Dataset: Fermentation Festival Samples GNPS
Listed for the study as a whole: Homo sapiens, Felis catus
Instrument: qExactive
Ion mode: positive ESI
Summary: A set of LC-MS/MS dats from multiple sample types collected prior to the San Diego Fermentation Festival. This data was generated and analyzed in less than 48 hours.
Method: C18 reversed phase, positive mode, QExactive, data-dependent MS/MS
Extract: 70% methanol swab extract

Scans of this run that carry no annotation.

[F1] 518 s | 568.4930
mz:101.0601 | height:50
mz:105.0701 | height:23
mz:107.0856 | height:4
mz:109.1016 | height:3
mz:111.0811 | height:4
mz:113.0599 | height:54
mz:119.0855 | height:9
mz:121.1015 | height:8
mz:123.1165 | height:3
mz:125.0598 | height:5
mz:129.0547 | height:28
mz:133.1010 | height:65
mz:147.1169 | height:27
mz:149.1317 | height:3
mz:151.1116 | height:18
mz:157.1008 | height:17
mz:165.1267 | height:18
mz:175.1114 | height:90
mz:193.1221 | height:100
mz:211.1326 | height:55
mz:297.2423 | height:3
mz:311.2571 | height:4

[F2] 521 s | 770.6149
mz:250.2531 | height:4
mz:262.2525 | height:100
mz:280.2626 | height:5
mz:485.2854 | height:6
mz:486.2901 | height:14

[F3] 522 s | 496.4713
mz:133.0853 | height:4
mz:226.2159 | height:89
mz:240.2310 | height:13
mz:244.2263 | height:15
mz:254.2220 | height:5
mz:254.2475 | height:100
mz:254.2737 | height:4
mz:268.2629 | height:14
mz:272.2585 | height:12
mz:282.2782 | height:23
mz:300.2903 | height:4

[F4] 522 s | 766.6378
mz:133.0855 | height:5
mz:199.1688 | height:6
mz:227.2001 | height:100
mz:255.2317 | height:45
mz:283.2625 | height:9

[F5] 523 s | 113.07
mz:113.0597 | height:12
mz:113.0713 | height:52
mz:113.0838 | height:10
mz:113.0904 | height:65
mz:113.1075 | height:100

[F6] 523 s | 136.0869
mz:107.0607 | height:2
mz:109.0762 | height:26
mz:119.0604 | height:6
mz:121.0643 | height:1
mz:121.0897 | height:1
mz:136.0867 | height:100

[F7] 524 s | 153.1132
mz:101.0111 | height:4
mz:107.0856 | height:4
mz:109.0763 | height:3
mz:109.1011 | height:4
mz:110.0715 | height:18
mz:111.0799 | height:10
mz:111.0919 | height:24
mz:112.0871 | height:100
mz:117.9598 | height:5
mz:135.1161 | height:4
mz:136.0868 | height:31
mz:153.1133 | height:76

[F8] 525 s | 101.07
mz:101.0349 | height:69
mz:101.0713 | height:100
mz:101.0792 | height:13
mz:101.1076 | height:48

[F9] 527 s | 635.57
mz:107.0855 | height:3
mz:109.1015 | height:4
mz:123.1171 | height:4
mz:227.2002 | height:100
mz:228.2036 | height:57
mz:255.2314 | height:62
mz:256.2347 | height:50
mz:283.2618 | height:6
mz:284.2664 | height:3
mz:337.2729 | height:15
mz:338.2760 | height:13

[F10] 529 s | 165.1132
mz:107.0607 | height:12
mz:109.0762 | height:6
mz:109.1020 | height:2
mz:110.0716 | height:3
mz:111.0796 | height:3
mz:111.0918 | height:13
mz:121.0763 | height:2
mz:122.0713 | height:19
mz:123.0667 | height:13
mz:123.0799 | height:3
mz:123.0916 | height:13
mz:124.0505 | height:3
mz:124.0870 | height:58
mz:125.0949 | height:12
mz:136.0871 | height:3
mz:137.0595 | height:3
mz:137.0961 | height:2
mz:138.1023 | height:9
mz:147.0806 | height:2
mz:148.0866 | height:29
mz:150.1023 | height:2
mz:165.1134 | height:100

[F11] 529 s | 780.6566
mz:133.0854 | height:6
mz:227.2001 | height:70
mz:255.2312 | height:100
mz:269.2471 | height:23
mz:283.2630 | height:8

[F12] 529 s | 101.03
mz:101.0348 | height:84
mz:101.0713 | height:100
mz:101.1076 | height:42
